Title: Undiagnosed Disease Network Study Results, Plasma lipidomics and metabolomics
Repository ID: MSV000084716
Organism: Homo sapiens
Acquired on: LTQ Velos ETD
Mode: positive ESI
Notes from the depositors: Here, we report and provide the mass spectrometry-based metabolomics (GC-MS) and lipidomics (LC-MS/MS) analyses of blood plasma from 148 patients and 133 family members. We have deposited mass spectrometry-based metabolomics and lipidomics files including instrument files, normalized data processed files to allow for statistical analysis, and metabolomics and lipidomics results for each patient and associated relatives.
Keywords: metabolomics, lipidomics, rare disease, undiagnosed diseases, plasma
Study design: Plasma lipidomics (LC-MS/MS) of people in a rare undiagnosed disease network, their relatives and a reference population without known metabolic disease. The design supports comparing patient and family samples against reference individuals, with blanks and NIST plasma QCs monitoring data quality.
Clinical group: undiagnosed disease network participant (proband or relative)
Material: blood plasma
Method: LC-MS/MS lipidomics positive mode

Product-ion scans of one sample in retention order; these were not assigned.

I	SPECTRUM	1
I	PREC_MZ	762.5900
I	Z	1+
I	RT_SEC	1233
m/z,RA
184.0515,999
185.0517,315
186.0550,107
378.3087,26
END

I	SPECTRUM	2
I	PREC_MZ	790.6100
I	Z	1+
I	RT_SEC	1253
m/z,RA
184.0733,999
186.0778,407
185.0769,403
187.0813,82
124.9997,34
END

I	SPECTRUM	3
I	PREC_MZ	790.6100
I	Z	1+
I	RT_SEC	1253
m/z,RA
183.9603,999
184.9761,475
185.9894,395
186.9740,115
649.3919,62
747.4371,52
527.3076,32
605.5203,26
731.5601,23
END

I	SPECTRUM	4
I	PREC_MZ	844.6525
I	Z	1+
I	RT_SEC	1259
m/z,RA
786.5431,999
659.6527,122
785.6076,109
184.0384,108
550.2731,36
END

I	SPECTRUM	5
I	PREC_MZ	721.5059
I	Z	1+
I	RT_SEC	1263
m/z,RA
183.9787,999
185.0809,114
280.2563,96
597.5823,76
661.4811,73
281.2800,65
663.3098,53
186.0802,41
351.3322,36
678.4362,34
593.6237,32
600.6883,31
282.2743,29
435.3084,26
703.3863,26
319.1316,25
665.3176,22
END

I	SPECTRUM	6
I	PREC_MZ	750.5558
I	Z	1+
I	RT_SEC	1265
m/z,RA
184.0734,999
185.0770,203
186.0777,88
146.9819,67
124.9999,31
626.5187,29
361.2733,28
604.5403,28
END

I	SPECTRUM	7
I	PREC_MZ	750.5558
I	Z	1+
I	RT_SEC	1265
m/z,RA
184.0213,999
626.5093,880
390.2642,566
392.2584,330
625.5167,257
185.0439,206
364.2741,168
732.4607,126
361.2948,111
663.4131,95
609.6189,77
707.5309,73
359.2103,67
387.2863,61
706.4493,58
186.0466,46
651.5486,33
607.3956,28
603.4972,24
END

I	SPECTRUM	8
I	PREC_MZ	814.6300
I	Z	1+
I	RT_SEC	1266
m/z,RA
184.0119,999
184.9652,103
796.5598,34
754.4822,32
755.5526,26
186.0676,22
771.3099,22
797.6433,20
END

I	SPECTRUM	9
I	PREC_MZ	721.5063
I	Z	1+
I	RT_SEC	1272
m/z,RA
184.0734,999
185.0770,266
186.0779,138
124.9998,25
END

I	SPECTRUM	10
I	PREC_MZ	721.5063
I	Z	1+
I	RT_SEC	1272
m/z,RA
183.9779,999
184.9707,301
186.0637,130
479.3165,45
480.3124,40
597.4930,38
481.2424,35
482.1600,21
703.4609,21
END

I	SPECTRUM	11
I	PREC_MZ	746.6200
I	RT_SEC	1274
m/z,RA
184.0267,999
605.5146,342
184.9844,161
728.5708,116
604.6733,66
603.6513,23
END

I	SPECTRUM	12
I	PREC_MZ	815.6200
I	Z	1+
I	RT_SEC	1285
m/z,RA
184.0733,999
185.0769,320
186.0777,219
124.9998,46
187.0813,22
END
